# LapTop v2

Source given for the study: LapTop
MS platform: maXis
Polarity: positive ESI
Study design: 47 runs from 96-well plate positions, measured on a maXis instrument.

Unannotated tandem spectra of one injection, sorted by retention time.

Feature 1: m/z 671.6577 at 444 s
115.1009; 2
119.1121; 2
149.0924; 2
153.1233; 3
165.1731; 3
184.9354; 3
209.1368; 3
231.2175; 2
233.1268; 3
271.2327; 3
376.1673; 2
377.2020; 2
383.2862; 2
391.3326; 3
396.4317; 2
407.4633; 2
546.4594; 2
612.1794; 3
612.4993; 3
626.8824; 3
627.2286; 4
627.5325; 4
628.0457; 2
655.8517; 2
668.6162; 3
669.0723; 2
669.5873; 4
671.6533; 100

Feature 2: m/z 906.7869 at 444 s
127.1051; 3
203.1071; 3
227.0025; 4
260.2449; 3
387.2794; 3
419.3974; 3
449.3438; 4
469.4523; 3
587.4130; 4
597.1672; 3
633.5246; 3
768.3177; 3
839.6754; 3
853.0104; 3
870.2127; 3
877.7732; 3
903.5348; 4
903.7561; 5
903.7757; 4
903.7957; 6
903.8122; 4
904.0090; 5
904.2537; 4
904.7610; 4
904.8124; 8
905.1564; 4
905.2791; 5
906.7822; 100

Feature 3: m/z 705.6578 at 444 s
106.9491; 2
114.9857; 2
133.1273; 2
151.1464; 2
165.1246; 2
199.1383; 2
228.1936; 2
236.1198; 2
239.1430; 2
259.2001; 2
277.2472; 2
294.3062; 2
365.2315; 2
377.2754; 2
377.3307; 2
396.3208; 2
436.3230; 2
598.2125; 3
612.5042; 2
613.8486; 2
639.0073; 2
692.6974; 2
698.1619; 2
702.5356; 2
702.6397; 4
703.2327; 2
703.6395; 6
705.6650; 100

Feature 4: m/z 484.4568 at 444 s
73.0200; 23
134.8468; 21
147.1465; 21
171.1349; 23
173.1922; 100
175.2068; 25
185.1708; 23
193.1734; 20
195.1648; 22
201.1873; 21
211.2010; 20
231.2476; 32
233.1696; 21
249.1660; 22
299.9622; 21
311.2860; 34
349.3459; 36
369.3351; 41
370.3529; 36
370.4083; 22
371.3219; 29
387.3695; 33
405.4529; 41
429.3801; 28
452.4221; 21
481.4629; 46
482.4702; 46
484.4568; 26

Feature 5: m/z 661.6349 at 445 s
109.1110; 19
160.1140; 22
163.1299; 19
209.1035; 18
218.2301; 19
307.2358; 18
333.2143; 29
347.2583; 28
349.2251; 29
377.2657; 18
545.4075; 19
597.5080; 50
612.4767; 21
618.4855; 19
628.9377; 18
635.8353; 19
640.5374; 21
641.4984; 22
644.2872; 21
646.5361; 20
658.0396; 19
658.5208; 28
659.2226; 19
659.5336; 100

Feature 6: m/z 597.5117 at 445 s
91.0671; 30
130.0876; 34
133.1032; 80
144.1021; 37
173.1568; 34
177.1361; 67
188.1320; 32
253.1332; 30
257.2629; 34
265.1684; 30
269.2647; 32
301.2216; 33
371.2797; 53
509.3514; 31
515.6990; 30
529.3544; 100
530.3492; 38
553.5742; 40
574.4011; 30
593.5356; 38
594.5295; 42
595.4637; 85
595.5148; 80
595.5551; 81

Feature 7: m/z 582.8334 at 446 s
315.2686; 68
487.3916; 50
523.7366; 48
533.4334; 100
580.4234; 61
580.4901; 48
580.7717; 69

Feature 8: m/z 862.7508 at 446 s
161.1523; 34
177.1385; 37
226.9877; 58
227.1618; 32
285.1988; 34
301.7706; 38
439.3897; 38
551.5237; 32
584.4531; 36
681.4429; 35
697.3517; 35
699.4906; 33
713.1466; 39
716.6025; 41
830.1245; 36
832.3145; 36
859.1605; 35
859.6590; 37
859.6974; 100
859.9456; 41
860.1515; 58
860.1939; 50
860.2141; 71
860.3193; 32
860.7181; 79
861.1273; 52
861.1892; 59

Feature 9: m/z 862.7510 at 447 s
133.1122; 49
144.1067; 48
160.1770; 48
194.0917; 46
266.0038; 67
336.2484; 46
359.2592; 52
415.2814; 48
503.4116; 70
518.3652; 75
591.1396; 55
609.2770; 50
630.7063; 51
636.4755; 52
658.6126; 47
663.5632; 48
809.1887; 50
827.1664; 89
844.2825; 46
845.6778; 47
858.5433; 47
858.5858; 50
859.3975; 52
859.7443; 79
860.2087; 95
860.6808; 50
860.7407; 100
861.0523; 50

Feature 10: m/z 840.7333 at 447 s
163.1021; 30
177.1400; 33
188.1264; 32
267.2019; 30
365.1952; 32
573.4120; 84
574.3990; 38
596.4651; 29
749.1179; 30
775.6962; 30
819.6364; 30
836.6531; 60
836.7294; 35
837.1661; 64
837.5909; 54
837.6292; 67
837.6876; 58
838.1549; 52
838.2131; 32
838.7086; 100
839.1879; 34
839.2278; 30

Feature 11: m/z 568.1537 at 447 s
133.1120; 44
158.9887; 46
161.1625; 39
177.1415; 49
313.3631; 49
314.7043; 38
327.2533; 100
525.3793; 44
545.6633; 38
551.5488; 76
561.0861; 50
561.4089; 45
565.4487; 39
565.5025; 88
565.7639; 92

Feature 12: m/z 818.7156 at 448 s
155.1338; 42
184.1149; 41
229.1986; 45
391.4149; 44
475.4479; 43
617.4489; 55
689.5487; 40
752.6965; 43
792.9671; 39
808.7187; 40
814.4406; 41
814.6378; 45
815.1639; 45
815.7008; 76
816.1739; 100
816.2349; 62
816.6912; 62
816.7510; 80
816.9109; 48
817.1964; 68

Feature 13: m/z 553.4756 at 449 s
103.0923; 7
137.1645; 12
151.1081; 7
153.0479; 8
272.2570; 8
316.7929; 7
333.2873; 7
378.2685; 9
471.4655; 100
472.4651; 47
485.4836; 7
486.4847; 7
491.4313; 8
500.6840; 8
507.4501; 8
511.9449; 12
549.3441; 7
550.4863; 14
550.5607; 7
551.1031; 14
551.4874; 26
551.5609; 10
551.6440; 8

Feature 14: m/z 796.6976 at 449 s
453.4103; 63
792.6384; 51
793.1223; 87
793.5818; 87
793.6064; 91
793.6196; 89
793.7388; 50
794.0585; 47
794.1422; 77
794.1795; 48
794.5798; 74
794.6498; 87
794.6859; 100

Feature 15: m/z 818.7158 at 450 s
177.1454; 50
207.1453; 35
210.1556; 37
249.1991; 36
303.2610; 61
453.4228; 40
617.4219; 43
740.4520; 36
770.1870; 36
775.1509; 48
781.6298; 44
782.1376; 41
790.0933; 33
808.6751; 33
814.6568; 36
815.1232; 41
815.2415; 33
815.6418; 72
815.6879; 100
816.1992; 44
816.6830; 52
816.9991; 49
817.1614; 34

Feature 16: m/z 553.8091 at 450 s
110.0848; 18
121.1185; 18
129.0733; 19
161.8122; 22
199.0434; 19
201.1898; 22
267.2185; 20
303.2506; 19
421.3594; 18
471.4495; 100
472.4502; 29
485.4499; 23
486.4673; 19
492.8890; 19
498.3609; 18
524.0955; 20
524.4688; 20
531.7394; 21
543.1354; 18
550.4404; 26
550.5016; 47
551.4467; 24
551.4915; 62
552.1192; 20

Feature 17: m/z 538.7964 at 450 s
133.1077; 39
151.9574; 36
211.1308; 100
226.1216; 42
267.1684; 79
429.3929; 43
475.3836; 59
487.4122; 37
495.4238; 41
503.4524; 40
515.5356; 43
534.9344; 47
535.4535; 53
535.4693; 64
535.4802; 44
536.4595; 54

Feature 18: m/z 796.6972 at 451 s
433.3111; 7
524.7890; 8
554.4839; 7
661.4863; 9
661.5214; 8
753.1735; 7
753.6548; 10
759.6131; 9
759.6619; 8
760.1281; 14
772.6703; 7
774.6727; 12
775.1321; 7
792.6522; 11
793.3107; 7
793.5925; 100
793.7044; 13
793.7240; 18
794.1002; 11
794.1828; 12
794.5959; 45
794.7062; 28
794.8914; 8
795.1810; 9

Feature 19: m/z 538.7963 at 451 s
119.1100; 64
133.0951; 60
155.1277; 77
163.1319; 60
260.2114; 74
263.2613; 60
267.1693; 77
305.3190; 59
333.2567; 74
399.3799; 64
421.4142; 66
518.7734; 70
535.4673; 87
536.1185; 75
536.4707; 100
537.0859; 64

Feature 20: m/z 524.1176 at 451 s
232.1841; 34
321.2982; 33
380.8617; 36
465.4111; 36
483.4446; 39
521.4434; 54
521.4728; 100
521.5259; 66
521.7352; 35
522.4755; 55

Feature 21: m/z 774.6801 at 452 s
130.8354; 1
226.9989; 1
397.4106; 1
398.4206; 1
421.4078; 1
687.6584; 1
691.6381; 1
692.6303; 1
700.9258; 1
705.5373; 3
705.6548; 1
706.5345; 2
715.4312; 1
730.6331; 1
730.9612; 1
737.6649; 1
738.1261; 2
738.6285; 1
739.1395; 1
757.0017; 1
771.6287; 1
771.6677; 1
771.7222; 1
772.1445; 1
772.1909; 2
772.6793; 1
773.1281; 1
774.6697; 100

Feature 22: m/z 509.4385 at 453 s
62.0325; 3
117.1125; 4
161.1728; 4
173.1948; 5
173.2231; 3
189.2131; 5
224.1791; 3
225.1866; 5
297.2805; 7
311.2938; 4
369.3411; 7
371.3250; 5
387.3580; 3
388.3510; 4
429.3745; 3
443.3929; 4
445.4193; 4
485.9269; 3
506.4611; 12
506.5191; 3
507.4652; 16
507.5117; 6
509.4321; 100

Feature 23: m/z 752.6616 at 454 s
177.1555; 3
353.3901; 7
708.6428; 5
715.6266; 6
748.6431; 4
748.7161; 17
749.5966; 100
749.7104; 13
750.2098; 5
750.5980; 64
750.6863; 5

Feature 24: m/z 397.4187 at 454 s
105.0929; 76
127.0124; 78
143.1496; 73
155.0037; 98
155.1027; 69
161.1337; 90
163.1878; 63
167.1877; 76
180.1315; 39
183.0363; 76
204.2567; 100
207.8621; 90
268.0512; 80
283.2241; 63
283.3178; 57
286.3282; 49
296.3514; 59
307.7146; 82
316.3808; 76
346.1397; 39
356.9674; 86
358.0353; 69
367.8933; 69
379.2278; 45
395.2798; 69
395.3075; 63
395.4656; 78

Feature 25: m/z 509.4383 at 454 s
113.0926; 10
117.1140; 18
173.1973; 12
185.1773; 10
187.2004; 11
195.1768; 11
231.2507; 15
272.7766; 12
291.2046; 10
297.2928; 32
301.2914; 13
313.2676; 17
316.9116; 12
339.3095; 16
371.3344; 23
397.3744; 26
473.9100; 10
485.0882; 13
485.4596; 20
486.5565; 14
488.4670; 10
505.4746; 16
506.4798; 97
507.4911; 100

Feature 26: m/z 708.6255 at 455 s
705.5471; 4
705.6434; 1
706.5515; 3
708.6310; 100

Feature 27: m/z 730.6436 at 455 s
661.5154; 1
665.6602; 1
693.6028; 1
694.1123; 1
727.6751; 1
728.6682; 5
730.6483; 100

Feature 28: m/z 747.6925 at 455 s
139.1150; 2
151.0973; 2
157.1406; 2
199.1420; 2
225.1669; 2
239.1462; 3
267.2504; 2
287.2171; 2
327.2225; 2
361.3635; 2
463.3629; 2
629.6005; 10
629.7032; 2
630.6101; 3
682.5829; 2
708.6246; 5
709.1305; 9
709.6290; 9
710.1340; 10
710.6445; 2
711.1255; 2
714.6376; 3
715.6333; 2
716.6273; 2
726.5726; 2
744.6766; 4
745.6807; 12
747.6978; 100

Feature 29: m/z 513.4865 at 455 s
115.1374; 28
116.1418; 34
117.1193; 21
173.1932; 100
177.1759; 21
231.1777; 33
231.2512; 43
235.2135; 22
289.3038; 33
290.3054; 28
297.2871; 59
298.2866; 26
311.2894; 34
313.2660; 40
369.3450; 57
371.3173; 23
371.3460; 54
387.3592; 46
427.3969; 38
429.3832; 41
430.3778; 25
444.4025; 25
485.4615; 21
487.4366; 26
495.0913; 22
511.5094; 34
511.5155; 44
513.4822; 64

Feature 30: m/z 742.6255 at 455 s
686.6077; 4
708.6285; 100
709.1298; 83
709.6315; 33
710.1354; 17
710.6342; 5
739.1307; 4
739.6497; 4

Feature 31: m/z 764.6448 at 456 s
159.1236; 4
365.2206; 5
365.2560; 5
423.4172; 6
600.0223; 4
686.6025; 12
687.1089; 11
687.6186; 4
693.5739; 5
693.6151; 5
708.6216; 7
709.1298; 8
709.2001; 5
709.6326; 4
729.1721; 7
730.1451; 5
730.6443; 100
730.9855; 4
731.1476; 70
731.6493; 29
732.1512; 20
732.6479; 4
757.8422; 5
760.6792; 6
761.6743; 9
762.2982; 4
762.7166; 4
763.1396; 4

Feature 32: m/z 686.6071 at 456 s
684.5881; 100

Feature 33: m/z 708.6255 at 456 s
524.9760; 21
704.6458; 53
705.5306; 100
705.6430; 84
706.1470; 19
706.5305; 45
706.5826; 23
706.6434; 33

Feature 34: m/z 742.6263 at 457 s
664.5754; 3
676.5909; 3
686.5848; 12
687.0986; 10
687.5941; 7
708.6100; 100
708.7064; 3
709.1120; 51
709.6116; 31
710.1165; 8
710.6127; 4
711.1147; 4
738.6227; 3
739.5349; 4
739.6365; 5
740.6682; 3

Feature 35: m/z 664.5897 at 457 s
661.0417; 33
661.6142; 100
662.6077; 63

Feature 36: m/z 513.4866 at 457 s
167.1066; 15
173.1910; 23
174.1929; 16
185.1734; 33
207.2666; 17
213.1591; 19
217.1559; 15
231.2417; 16
240.0663; 18
286.2766; 15
289.3035; 44
297.2809; 24
311.2952; 20
369.3330; 30
377.2906; 19
387.3495; 22
389.3403; 21
429.3744; 16
445.4111; 20
480.3939; 17
485.4396; 31
487.4231; 23
494.7523; 21
510.7459; 17
511.4670; 34
511.5052; 19
511.9240; 18
513.4806; 100

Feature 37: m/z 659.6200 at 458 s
166.1272; 51
183.1517; 69
221.1936; 54
257.2003; 53
287.2215; 73
351.2898; 44
375.2904; 100
376.2876; 56
387.3489; 47
427.4048; 50
464.8700; 44
491.4827; 49
562.8188; 50
628.0688; 52
628.9649; 56
629.0846; 62
656.5936; 53
656.6277; 100
657.5485; 51
657.6150; 96

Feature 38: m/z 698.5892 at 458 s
664.6020; 100
665.1024; 83
665.6024; 36
666.1080; 13
666.6025; 3
695.6209; 4

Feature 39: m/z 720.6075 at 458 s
664.6105; 7
665.1080; 6
686.1131; 3
686.6202; 100
686.8665; 3
687.1203; 58
687.6218; 29
688.1207; 7
717.6688; 5
718.6107; 5
718.6788; 4
719.0833; 3

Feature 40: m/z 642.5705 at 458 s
640.6069; 100

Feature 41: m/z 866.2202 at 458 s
166.1323; 35
248.9562; 41
359.2720; 37
375.2565; 37
513.5014; 41
557.4816; 53
642.5728; 37
643.0869; 34
645.0763; 37
664.5944; 66
686.6177; 52
687.1177; 77
692.5642; 34
704.2101; 34
711.0873; 35
730.7363; 38
739.6224; 46
747.1428; 34
759.6097; 39
814.7153; 35
833.7253; 34
858.4028; 50
862.6263; 34
862.7650; 63
863.7556; 54
863.8218; 100
864.2416; 43

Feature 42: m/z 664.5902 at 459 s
661.6147; 1
662.6219; 1
664.5959; 100

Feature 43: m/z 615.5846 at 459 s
91.0758; 1
140.0740; 1
166.1384; 1
199.1451; 1
223.1430; 1
243.1705; 2
275.2359; 1
305.2325; 1
315.2429; 1
320.3692; 1
322.3156; 1
331.2525; 2
361.2710; 2
363.4059; 1
440.4384; 1
453.4204; 2
491.4280; 1
499.4531; 2
502.4575; 2
565.4209; 1
568.9872; 2
583.5149; 1
597.5034; 1
613.5451; 2
613.6771; 1
613.8483; 1
614.0610; 2
615.5893; 100

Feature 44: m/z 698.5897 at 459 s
301.2742; 3
401.3346; 4
642.5754; 11
643.0811; 5
664.5933; 100
665.0962; 65
665.5978; 41
666.0955; 7
666.6061; 4
679.6222; 3
694.6210; 3
695.6191; 7
696.6267; 4

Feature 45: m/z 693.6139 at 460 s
111.1100; 7
112.0406; 8
125.1270; 8
147.1177; 8
181.1532; 7
211.1390; 13
211.1845; 8
215.1389; 7
227.1769; 22
438.3363; 7
505.4673; 15
506.4692; 7
567.5177; 8
620.5665; 16
621.0591; 12
621.5591; 9
622.5518; 8
642.5810; 18
643.0817; 9
643.5837; 11
664.5912; 56
665.0992; 35
666.0661; 8
690.6551; 30
691.1061; 12
691.6314; 56
691.6662; 25
693.6227; 100

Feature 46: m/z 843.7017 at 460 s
125.1264; 2
187.1657; 2
223.9190; 2
226.9985; 4
291.2320; 2
295.0248; 2
431.0196; 3
587.4575; 3
620.5547; 3
642.5643; 12
642.6489; 3
643.0842; 4
643.5742; 3
645.5452; 3
665.0987; 2
687.1110; 2
723.6187; 2
745.6201; 3
796.6956; 2
839.6852; 3
839.7535; 3
840.7649; 4
841.1787; 3
841.2281; 4
841.6440; 2
841.7351; 3
841.7780; 3
843.7080; 100

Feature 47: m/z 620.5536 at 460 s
617.5769; 1
620.5516; 100

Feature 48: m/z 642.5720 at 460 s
317.2435; 1
640.6094; 1
642.5689; 100

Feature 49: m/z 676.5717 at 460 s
620.5433; 4
621.0513; 3
642.5663; 100
643.0697; 87
643.5729; 36
643.6442; 3
644.0739; 12
644.5798; 4
654.0644; 3
673.6110; 8
674.6042; 6

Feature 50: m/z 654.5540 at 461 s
620.5491; 100
621.0501; 71
621.5507; 37
622.0545; 9
622.5514; 4
651.5858; 6
652.5728; 4
652.5863; 3

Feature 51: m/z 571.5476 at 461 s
104.8927; 4
132.9857; 4
163.1178; 3
165.1355; 4
166.0978; 4
175.1286; 4
203.8313; 3
257.1913; 4
261.2254; 4
271.2023; 3
287.2043; 3
317.2432; 4
339.3462; 4
343.3141; 10
390.4575; 4
424.4499; 3
463.8653; 3
467.4915; 4
488.3229; 5
509.2088; 3
517.5083; 4
524.4621; 4
530.0696; 4
552.5077; 4
568.7520; 4
569.5473; 4
570.0190; 3
571.5454; 100
